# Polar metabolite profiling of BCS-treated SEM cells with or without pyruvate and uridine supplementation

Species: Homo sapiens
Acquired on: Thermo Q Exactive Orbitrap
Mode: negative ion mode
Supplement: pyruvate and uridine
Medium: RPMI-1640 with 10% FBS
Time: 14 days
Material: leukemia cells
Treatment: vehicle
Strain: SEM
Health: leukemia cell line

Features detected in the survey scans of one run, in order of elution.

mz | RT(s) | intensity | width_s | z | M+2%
375.038 | 462 | 7.8e4 | 6 | - | -
304.067 | 462 | 6.6e4 | 6 | - | -
193.072 | 465 | 1.2e5 | 12 | - | -
425.073 | 465 | 9.8e4 | 30 | - | -
109.041 | 465 | 7.0e4 | 15 | - | -
143.035 | 465 | 6.9e4 | 23 | - | -
189.052 | 465 | 6.6e4 | 21 | - | -
401.057 | 467 | 8.3e5 | 43 | 1 | -
408.047 | 467 | 4.8e5 | 50 | - | -
323.062 | 467 | 2.2e5 | 25 | - | -
223.028 | 467 | 2.2e5 | 44 | - | -
407.063 | 467 | 2.0e5 | 36 | - | -
321.046 | 467 | 1.9e5 | 35 | - | -
210.034 | 467 | 1.7e5 | 36 | - | -
422.003 | 467 | 1.6e5 | 33 | - | -
364.052 | 467 | 1.3e5 | 23 | - | -
319.987 | 467 | 1.0e5 | 17 | - | -
281.028 | 467 | 8.8e4 | 42 | - | -
505.064 | 467 | 8.8e4 | 24 | - | -
144.111 | 467 | 8.1e4 | 15 | - | -
325.998 | 467 | 8.0e4 | 15 | - | -
523.074 | 467 | 7.2e4 | 20 | - | -
120.999 | 467 | 7.0e4 | 14 | - | -
149.034 | 467 | 6.8e4 | 12 | - | -
183.103 | 467 | 6.7e4 | 14 | - | -
172.958 | 467 | 6.6e4 | 23 | - | -
423.039 | 468 | 1.7e5 | 42 | - | -
426.070 | 468 | 4.1e5 | 36 | 1 | -
365.036 | 468 | 2.6e5 | 23 | - | -
145.051 | 468 | 1.5e5 | 90 | - | -
428.056 | 468 | 1.2e5 | 21 | - | -
390.982 | 468 | 1.1e5 | 30 | - | -
149.009 | 468 | 9.5e4 | 36 | - | -
235.170 | 468 | 8.9e4 | 36 | - | -
100.988 | 468 | 8.8e4 | 21 | - | -
272.944 | 470 | 8.4e5 | 11 | 1 | -
270.946 | 470 | 7.7e5 | 11 | - | -
74.991 | 470 | 1.7e5 | 38 | - | -
403.061 | 470 | 1.5e5 | 17 | - | -
166.044 | 470 | 9.1e4 | 39 | - | -
